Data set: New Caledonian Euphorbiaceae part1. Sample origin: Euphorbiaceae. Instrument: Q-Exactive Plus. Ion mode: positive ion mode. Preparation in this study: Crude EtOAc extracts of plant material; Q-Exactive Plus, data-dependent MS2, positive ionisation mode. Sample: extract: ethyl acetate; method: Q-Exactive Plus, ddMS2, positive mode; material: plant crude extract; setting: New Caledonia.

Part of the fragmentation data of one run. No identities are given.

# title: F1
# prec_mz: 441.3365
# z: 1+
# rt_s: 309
# m/z;height
69.0704;169
81.0703;744
83.0860;122
85.0652;129
95.0858;942
107.0858;197
109.1014;446
121.1012;194
123.1169;407
133.1011;114
135.1167;151
137.1324;1000
147.1166;124
149.1323;163
159.1170;107
163.1478;104
173.1322;110
177.1273;126
185.1326;120
187.1481;106
199.1480;132
215.1428;203

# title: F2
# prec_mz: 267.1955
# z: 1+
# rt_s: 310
# m/z;height
55.0549;51
67.0548;94
69.0704;57
71.0861;1000
73.0473;85
81.0704;122
83.0860;62
91.0576;98
93.0702;50
95.0859;116
99.0807;428
107.0494;53
107.0858;51
109.1014;88
133.1011;82
135.0800;56
145.1012;55
149.0960;105
151.1116;187
197.1319;50
208.0916;96
239.1457;81

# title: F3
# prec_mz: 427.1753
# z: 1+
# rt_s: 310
# m/z;height
177.0908;267
187.0753;95
188.0829;96
205.0857;218
227.0702;59
307.0965;107
309.1115;254
335.0916;66
345.1484;127
347.1637;82
349.1057;60
363.1588;1000
364.1621;213
365.1746;386
366.1772;82
373.1425;149
381.1695;341
382.1741;71
391.1537;712
392.1570;141
409.1644;615
410.1676;125

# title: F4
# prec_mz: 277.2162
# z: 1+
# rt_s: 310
# m/z;height
55.0550;207
67.0548;371
69.0704;258
79.0547;513
81.0703;570
83.0860;202
91.0546;112
93.0702;1000
95.0858;497
105.0701;161
107.0857;725
109.1015;230
119.0856;161
121.1012;938
133.1011;270
135.1167;930
147.1167;193
149.1325;366
159.1166;93
161.1324;105
163.1482;105
277.2159;353

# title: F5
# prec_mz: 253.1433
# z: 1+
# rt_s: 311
# m/z;height
67.0547;68
69.0704;69
81.0703;83
83.0860;73
93.0700;81
95.0857;119
97.0287;63
105.0701;35
107.0858;88
109.1015;102
119.0856;94
123.0441;1000
124.0474;76
133.1013;83
135.0802;34
137.0598;62
147.0801;119
161.1319;166
171.1167;78
189.1272;149
197.1323;34
235.1325;32

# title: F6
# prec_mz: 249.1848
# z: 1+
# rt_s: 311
# m/z;height
57.0705;91
67.0548;85
69.0705;110
71.0861;1000
79.0547;84
81.0339;158
81.0704;113
83.0861;120
91.0545;103
93.0703;143
99.0808;732
105.0702;250
107.0857;84
119.0857;100
133.1012;150
135.0805;133
137.0596;924
137.0959;179
149.0958;99
151.1116;474
167.1065;349
249.1847;429

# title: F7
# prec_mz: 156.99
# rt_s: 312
# m/z;height
74.9381;298
78.9976;32
92.9485;105
97.0080;102
106.9923;224
115.9643;1000
125.0027;335
133.9747;239

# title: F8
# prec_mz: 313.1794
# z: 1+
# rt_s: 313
# m/z;height
67.0548;177
69.0342;145
69.0705;186
81.0703;239
93.0703;162
95.0858;234
105.0703;136
107.0860;151
109.1016;151
119.0858;180
121.1014;134
123.0442;298
131.0853;143
133.1013;143
135.0802;486
149.0960;237
151.0754;210
175.0755;144
175.1117;358
189.1273;1000
190.1349;646
313.1789;402

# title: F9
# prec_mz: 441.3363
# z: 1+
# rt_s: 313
# m/z;height
69.0704;194
81.0704;685
83.0860;168
95.0859;1000
98.0608;134
107.0860;311
109.1015;488
119.0855;194
121.1017;266
123.1169;370
133.1015;182
135.1170;235
137.1326;857
147.1170;157
149.1325;197
159.1171;170
161.1323;166
163.1484;145
173.1327;177
189.1637;136
215.1429;154
349.1454;207

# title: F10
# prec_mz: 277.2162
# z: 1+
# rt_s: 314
# m/z;height
55.0549;138
67.0549;335
69.0705;194
79.0547;495
81.0704;525
83.0861;157
91.0549;116
93.0703;947
95.0859;422
105.0702;149
107.0858;653
109.1016;202
119.0859;127
121.1014;959
133.1013;192
135.1169;1000
136.1202;101
137.0600;118
147.1171;115
149.1325;407
161.1321;102
277.2162;283

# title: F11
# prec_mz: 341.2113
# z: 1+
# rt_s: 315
# m/z;height
60.0451;149
69.0705;291
81.0704;635
88.0761;237
95.0859;106
107.0862;91
109.1014;249
121.1012;97
165.0546;139
177.0544;142
201.0910;145
203.0702;204
205.0859;202
219.1015;1000
220.1041;87
229.0860;391
241.1591;115
243.1013;99
267.1387;107
285.1483;627
286.1518;99
341.2096;232

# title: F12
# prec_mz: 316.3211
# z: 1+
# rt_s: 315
# m/z;height
57.0706;153
60.0451;213
67.0548;24
69.0703;33
70.0657;75
71.0861;111
81.0702;39
85.1016;75
88.0761;319
93.0701;30
95.0858;41
105.0702;16
106.0865;680
109.1013;26
119.0856;38
121.1017;15
133.1012;27
135.1167;15
215.1425;16
271.2057;29
298.3094;31
316.3209;1000

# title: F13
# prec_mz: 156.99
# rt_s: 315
# m/z;height
74.9381;304
78.9975;32
92.9484;106
97.0079;97
106.9922;202
110.0713;21
115.9642;1000
125.0026;329
133.9746;242

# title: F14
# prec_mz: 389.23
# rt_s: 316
# m/z;height
63.9854;174
63.9891;339
95.0857;70
117.1304;31
135.0815;33
178.0257;28
222.1892;31
355.1459;32
389.2283;1000

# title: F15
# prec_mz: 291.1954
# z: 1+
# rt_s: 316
# m/z;height
55.0550;192
57.0342;1000
67.0548;459
79.0547;209
81.0704;404
85.0653;277
91.0546;449
93.0703;275
95.0858;251
105.0701;328
107.0858;197
109.0651;264
117.0701;315
119.0857;212
129.0699;136
131.0854;305
133.1011;167
135.0802;149
145.1010;319
147.0805;161
157.1015;220
159.1167;162

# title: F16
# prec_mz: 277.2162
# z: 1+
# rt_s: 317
# m/z;height
55.0549;156
67.0548;274
69.0705;186
79.0547;543
81.0703;442
83.0859;130
91.0545;103
93.0702;1000
95.0859;359
97.1015;87
105.0702;126
107.0858;694
109.1014;177
119.0856;163
121.1013;734
133.1011;176
135.1168;801
136.1201;77
147.1168;119
149.1324;370
163.1481;74
277.2160;205

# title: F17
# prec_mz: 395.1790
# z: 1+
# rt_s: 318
# m/z;height
57.0705;26
98.0968;1000
99.1004;47
149.0600;35
182.1539;172
311.1170;527
312.1201;70
395.1761;30

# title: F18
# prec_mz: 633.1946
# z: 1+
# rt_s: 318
# m/z;height
58.0861;8
62.0500;8
152.8423;9
175.9004;8
265.9083;8
463.1000;129
464.1049;18
633.1942;1000

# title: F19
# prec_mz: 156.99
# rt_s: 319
# m/z;height
74.9381;299
78.9975;33
92.9485;97
97.0079;95
106.9922;197
110.0716;21
115.9642;1000
125.0026;314
133.9746;232

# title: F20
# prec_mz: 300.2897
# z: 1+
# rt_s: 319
# m/z;height
57.0706;158
58.0658;354
71.0861;123
81.0703;53
85.1015;57
93.0703;44
95.0860;71
104.0709;562
105.0694;47
107.0857;64
109.1014;48
119.0856;45
121.1015;56
131.0856;74
133.1009;50
145.1012;89
147.1168;34
159.1168;104
187.1480;89
255.2104;68
282.2792;62
300.2896;1000

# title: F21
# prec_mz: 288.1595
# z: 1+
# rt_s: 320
# m/z;height
201.0784;94
202.0861;92
204.1019;68
217.0731;27
232.0968;1000
233.1001;109
288.1593;176

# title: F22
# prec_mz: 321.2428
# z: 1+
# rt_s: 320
# m/z;height
67.0549;221
69.0706;244
81.0706;546
93.0704;275
95.0498;493
95.0861;576
105.0705;252
107.0859;610
109.1016;1000
119.0860;246
121.1015;550
123.1173;323
133.1013;170
135.1168;502
137.0961;165
137.1325;177
145.1017;193
147.1166;275
175.1485;189
193.1589;302
219.1385;385
321.2432;211

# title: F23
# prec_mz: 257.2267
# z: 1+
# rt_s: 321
# m/z;height
58.0659;113
69.0706;114
81.0705;174
95.0860;220
107.0860;199
109.1016;206
119.0858;184
121.1015;199
123.1171;106
133.1014;171
135.1171;160
145.1013;217
147.1170;147
149.1327;144
159.1170;349
161.1326;144
173.1327;385
175.1483;129
187.1483;263
201.1640;386
215.1793;151
257.2266;1000

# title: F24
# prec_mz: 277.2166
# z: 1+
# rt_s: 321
# m/z;height
55.0550;129
67.0549;238
69.0706;202
79.0548;569
81.0705;371
83.0862;120
91.0546;100
93.0704;1000
95.0860;300
97.1016;81
105.0702;126
107.0859;611
109.1015;211
119.0857;127
121.1014;671
123.1172;71
133.1015;157
135.1170;682
147.1170;97
149.1326;285
161.1331;72
277.2165;107

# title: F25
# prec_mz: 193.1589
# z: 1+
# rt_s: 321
# m/z;height
69.0705;144
71.0498;218
79.0548;76
81.0704;123
83.0860;68
93.0704;140
95.0860;191
105.0703;288
107.0859;1000
108.0893;78
109.0652;160
109.1016;147
119.0858;231
121.1015;152
123.0806;104
123.1170;72
133.1014;230
135.1170;208
137.0962;91
147.1169;117
175.1483;375
193.1589;373

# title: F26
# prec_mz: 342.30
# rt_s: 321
# m/z;height
60.0451;1000
67.0547;42
69.0706;87
74.0607;36
81.0703;126
83.0862;90
88.0762;587
95.0859;94
97.1017;34
109.1015;78
121.1014;32
123.1167;30
133.1014;35
135.1167;29
217.0859;104
218.0894;37
219.1014;85
220.1054;29
250.2516;38
262.2530;32
280.2638;149
298.2757;36

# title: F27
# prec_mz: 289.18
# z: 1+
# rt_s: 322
# m/z;height
69.0704;30
81.0703;26
93.0702;25
95.0859;36
109.1014;37
121.1014;24
135.1167;23
161.1328;22
201.0784;115
202.0857;116
203.0900;43
204.1025;68
217.0742;40
232.0970;1000
233.1003;375
234.1028;35

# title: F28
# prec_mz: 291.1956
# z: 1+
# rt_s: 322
# m/z;height
55.0550;432
67.0549;462
69.0706;183
79.0548;469
81.0704;662
83.0861;277
91.0547;736
93.0704;264
95.0859;148
97.1016;626
105.0703;295
107.0859;421
109.1015;262
117.0700;296
119.0858;1000
125.0963;365
131.0857;516
143.0857;281
145.1012;417
147.0804;900
249.1847;366
273.1844;220

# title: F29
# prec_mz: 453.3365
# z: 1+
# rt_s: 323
# m/z;height
81.0704;480
95.0859;1000
107.0859;720
109.1015;637
119.0857;801
121.1013;799
123.1169;344
133.1013;676
135.1167;505
145.1013;539
147.1169;488
149.1323;402
159.1170;636
161.1327;484
173.1324;590
175.1481;592
177.1641;347
187.1480;629
189.1635;832
201.1636;944
213.1637;342
215.1793;426

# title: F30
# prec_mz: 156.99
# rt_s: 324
# m/z;height
63.9525;22
74.9381;295
78.9974;27
92.9485;106
97.0079;90
106.9922;194
115.9642;1000
125.0026;289
133.9746;236

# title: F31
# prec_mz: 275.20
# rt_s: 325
# m/z;height
55.0549;149
67.0548;199
69.0704;190
79.0546;204
81.0703;395
83.0858;157
91.0545;456
93.0701;291
95.0858;321
105.0701;775
107.0858;291
109.1014;192
119.0856;632
121.1013;167
131.0854;250
133.1011;1000
145.1011;299
147.1166;689
159.1169;236
161.1322;224
257.1892;155
275.2002;941

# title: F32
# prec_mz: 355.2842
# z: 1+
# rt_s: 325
# m/z;height
55.0549;537
57.0342;300
57.0705;121
67.0548;583
69.0704;954
71.0861;129
79.0546;128
81.0703;1000
83.0859;689
93.0702;287
95.0859;869
97.1015;365
99.0807;110
105.0702;106
107.0858;204
109.1013;410
119.0855;125
121.1014;215
123.1168;181
133.1014;132
135.1167;160
165.0911;110

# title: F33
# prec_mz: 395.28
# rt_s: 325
# m/z;height
57.0705;23
95.0857;27
96.0810;28
98.0967;1000
99.0998;47
182.1537;164
311.1169;482
312.1198;82
395.2768;66

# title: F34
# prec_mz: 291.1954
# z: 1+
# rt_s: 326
# m/z;height
55.0549;597
67.0548;630
69.0704;222
79.0546;537
81.0703;878
83.0859;421
91.0545;772
93.0702;361
95.0859;381
97.1015;708
105.0701;407
107.0858;582
109.1016;298
117.0701;307
119.0856;1000
125.0960;451
131.0855;597
133.1011;210
143.0856;294
145.1011;475
147.0803;905
159.1166;191

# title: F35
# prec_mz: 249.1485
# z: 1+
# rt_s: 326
# m/z;height
55.0182;22
55.0549;26
67.0548;33
79.0547;71
81.0703;118
91.0546;25
93.0702;34
95.0859;40
107.0857;140
109.0649;72
111.0442;79
119.0855;52
125.0597;39
133.1012;39
135.0803;45
137.0596;1000
138.0629;68
147.1166;32
151.0752;39
161.0961;26
185.1322;38
203.1791;28

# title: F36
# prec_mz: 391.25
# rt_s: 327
# m/z;height
57.0707;49
71.0863;45
137.0600;143
149.0238;406
249.1499;42
251.1264;84
289.1420;1000
290.1462;139
307.1528;63
391.2471;513

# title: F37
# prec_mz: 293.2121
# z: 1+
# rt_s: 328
# m/z;height
55.0551;130
57.0343;257
67.0550;177
69.0706;131
79.0549;175
81.0706;332
83.0861;121
91.0548;150
93.0705;287
95.0862;250
105.0704;236
107.0860;254
109.1017;129
119.0862;250
121.1016;168
131.0858;163
133.1014;262
135.1171;117
145.1016;154
219.1748;1000
220.1782;127
275.2007;117

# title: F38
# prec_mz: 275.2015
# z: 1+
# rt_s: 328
# m/z;height
55.0551;157
57.0343;136
67.0550;203
69.0707;176
79.0550;152
81.0705;291
83.0862;149
91.0548;455
93.0706;221
95.0861;250
105.0704;800
107.0861;225
119.0860;832
121.1016;147
131.0859;208
133.1015;1000
145.1014;241
147.1171;701
159.1172;211
161.1329;161
219.1748;289
275.2011;838

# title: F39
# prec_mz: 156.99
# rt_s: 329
# m/z;height
74.9380;309
78.9975;25
92.9484;97
97.0079;72
106.9922;164
115.9642;1000
125.0026;254
133.9746;241

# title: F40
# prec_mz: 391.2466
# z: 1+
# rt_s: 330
# m/z;height
57.0708;112
71.0862;109
149.0237;869
150.0274;19
289.1422;85
391.2466;1000

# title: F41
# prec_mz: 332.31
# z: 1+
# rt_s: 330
# m/z;height
56.0503;40
60.0452;131
72.0452;22
74.0608;1000
75.0641;219
76.0648;21
283.2833;46

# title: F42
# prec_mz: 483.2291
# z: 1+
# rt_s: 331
# m/z;height
107.0862;34
130.0653;28
133.1017;63
158.0606;56
176.0708;76
188.0710;1000
189.0746;89
202.0866;399
203.0902;42
214.0863;32
216.1024;65
228.1024;53
242.1181;62
254.1176;64
266.1180;26
268.1325;40
280.1329;21
282.1494;113
308.1656;86
483.2294;53

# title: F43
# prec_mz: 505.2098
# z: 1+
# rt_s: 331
# m/z;height
264.0993;1000
265.1031;105
505.2113;100

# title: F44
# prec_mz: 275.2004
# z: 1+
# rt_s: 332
# m/z;height
55.0549;316
67.0548;360
69.0706;330
79.0547;402
81.0704;525
91.0546;556
93.0702;417
95.0858;319
105.0701;939
107.0857;458
119.0856;857
121.1014;304
131.0852;329
133.1011;1000
145.1012;361
147.1167;907
149.0960;514
151.0391;358
159.1169;247
161.1329;230
257.1897;209
275.2003;877

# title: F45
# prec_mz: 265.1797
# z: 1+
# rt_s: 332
# m/z;height
55.0549;31
57.0705;24
69.0704;78
81.0703;24
93.0702;23
95.0858;73
101.0236;72
107.0858;60
109.1013;40
121.1012;39
123.0441;24
131.0854;23
135.0804;38
149.0959;25
149.1322;32
163.0752;55
167.0701;69
177.0909;66
193.0858;28
194.0936;191
195.1001;36
265.1795;1000

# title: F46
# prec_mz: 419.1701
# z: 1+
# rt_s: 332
# m/z;height
139.0753;146
167.0701;824
168.0779;494
192.0780;203
299.1276;230
303.1219;162
313.1068;144
317.1378;139
327.1229;200
330.1095;179
331.1170;166
335.1487;1000
336.1521;152
344.1254;188
345.1325;373
354.1097;183
355.1165;156
359.1487;862
369.1334;310
373.1279;250
377.1592;846
378.1618;172

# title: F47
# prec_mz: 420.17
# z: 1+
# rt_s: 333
# m/z;height
139.0752;185
167.0701;1000
168.0775;625
192.0778;302
299.1275;239
303.1209;202
327.1221;218
330.1099;236
331.1159;267
335.1485;958
336.1521;512
344.1251;219
345.1314;388
354.1098;184
355.1150;245
359.1484;734
360.1518;400
369.1329;271
370.1365;198
373.1274;222
377.1591;779
378.1625;518

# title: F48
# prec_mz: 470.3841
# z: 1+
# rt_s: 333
# m/z;height
60.0451;1000
67.0548;92
69.0705;91
74.0606;63
81.0705;149
83.0860;64
93.0703;71
95.0860;161
107.0857;87
109.1015;118
119.0862;65
121.1012;104
123.1168;52
133.1012;83
135.1169;58
147.1171;48
189.1638;53
198.1490;207
216.1596;483
217.1621;50
280.2632;156
298.2746;97

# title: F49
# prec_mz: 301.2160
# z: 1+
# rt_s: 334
# m/z;height
81.0704;78
93.0703;45
95.0860;84
105.0699;51
107.0859;53
109.1012;81
119.0857;49
121.1013;78
133.1011;75
145.1007;59
147.1167;81
157.1013;44
159.1170;76
173.0960;51
187.1116;1000
188.1149;109
199.1116;125
199.1486;49
213.1273;46
255.2109;87
283.2058;50
301.2142;139

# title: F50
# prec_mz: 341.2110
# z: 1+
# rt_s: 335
# m/z;height
69.0704;209
74.0605;32
81.0703;103
93.0701;32
95.0857;31
109.1015;57
121.1011;43
163.0385;58
165.0541;64
177.0544;74
181.0493;94
201.0908;119
203.0700;55
215.0703;39
217.0856;49
219.1013;1000
220.1048;80
229.0856;170
267.1383;50
285.1483;130
323.1996;38
341.2098;48

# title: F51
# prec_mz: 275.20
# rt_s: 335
# m/z;height
55.0549;259
67.0548;422
69.0703;268
79.0547;332
81.0703;537
91.0545;454
93.0702;490
95.0858;432
105.0700;846
107.0856;437
109.1011;286
119.0856;958
121.1013;307
131.0855;365
133.1011;872
145.1007;346
147.1166;654
149.0960;550
159.1162;365
161.1321;297
173.1322;188
275.2001;1000

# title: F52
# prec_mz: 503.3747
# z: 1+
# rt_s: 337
# m/z;height
81.0704;226
95.0863;302
107.0860;293
119.0855;235
121.1019;322
133.1015;253
135.1178;228
145.1014;230
147.1171;255
159.1176;206
161.1331;230
173.1323;218
175.1486;356
177.1642;393
185.1333;169
187.1483;524
189.1643;820
201.1643;843
203.1792;253
205.1591;1000
219.1749;228
407.3319;259

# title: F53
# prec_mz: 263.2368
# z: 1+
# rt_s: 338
# m/z;height
57.0706;182
67.0548;675
69.0704;174
79.0547;119
81.0703;945
83.0859;204
93.0702;205
95.0858;1000
107.0857;171
109.1014;633
119.0857;137
121.1013;238
123.1169;273
133.1012;212
135.1167;131
147.1167;182
149.1323;130
161.1324;180
163.1479;127
165.1637;129
245.2260;233
263.2364;258

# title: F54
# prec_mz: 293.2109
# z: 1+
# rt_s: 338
# m/z;height
55.0549;223
67.0548;482
69.0705;229
71.0860;1000
79.0546;439
81.0704;442
91.0545;302
93.0702;484
95.0858;447
97.1016;163
99.0808;437
105.0701;387
107.0859;376
109.1012;233
117.0701;198
119.0856;244
121.1009;229
133.1012;370
151.1116;488
159.1165;165
161.0958;459
177.1270;763

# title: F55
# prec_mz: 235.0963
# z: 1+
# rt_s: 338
# m/z;height
57.0705;144
117.0699;59
128.0616;62
135.0440;77
143.0854;248
145.1011;143
158.0725;64
161.0959;64
163.0387;255
171.0804;320
173.0958;73
175.0751;62
179.1066;155
181.0495;266
184.0515;69
189.0909;138
199.0753;926
200.0785;112
207.1014;60
217.0858;1000
218.0888;120
235.0963;392

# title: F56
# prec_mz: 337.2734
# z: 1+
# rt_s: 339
# m/z;height
55.0549;253
57.0342;307
57.0706;132
67.0548;589
69.0705;494
79.0547;131
81.0703;1000
83.0860;397
93.0702;197
95.0859;899
97.1015;235
107.0858;193
109.1013;534
119.0857;115
121.1013;182
123.1170;252
133.1012;125
135.1168;110
147.1167;110
161.1322;80
263.2363;109
337.2730;123

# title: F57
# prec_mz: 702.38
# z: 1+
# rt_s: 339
# m/z;height
64.0619;46
347.0950;62
539.3192;1000
540.3226;532
541.3267;69
702.3751;626

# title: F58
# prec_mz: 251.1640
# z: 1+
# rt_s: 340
# m/z;height
57.0705;35
73.0474;24
91.0578;38
95.0859;38
97.0286;38
149.0597;77
151.0753;93
162.0673;23
163.0752;114
165.0910;27
175.0753;28
177.0909;653
178.0942;67
179.1066;24
190.0986;26
191.1065;1000
192.1098;105
204.1143;84
205.1220;110
233.1534;398
234.1569;63
251.1642;248

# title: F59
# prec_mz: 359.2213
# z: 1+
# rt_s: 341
# m/z;height
65.0019;111
69.0704;115
81.0703;193
95.0859;208
107.0858;79
109.1014;573
133.1011;395
137.1323;165
161.0597;91
165.0546;178
177.0545;210
179.0702;554
205.0858;91
217.0857;114
219.1015;260
267.1378;351
268.1406;82
285.1490;257
303.1588;1000
304.1636;134
341.2104;81
359.2184;89

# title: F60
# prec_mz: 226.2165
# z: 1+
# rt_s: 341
# m/z;height
55.0549;232
57.0705;338
69.0704;1000
71.0861;225
81.0703;224
83.0860;617
93.0703;143
95.0859;316
97.0653;188
97.1015;533
100.0760;274
107.0858;194
109.1013;240
111.0806;230
111.1170;310
114.0915;232
121.1012;281
135.1168;313
149.1324;132
191.1792;325
209.1899;185
226.2164;290
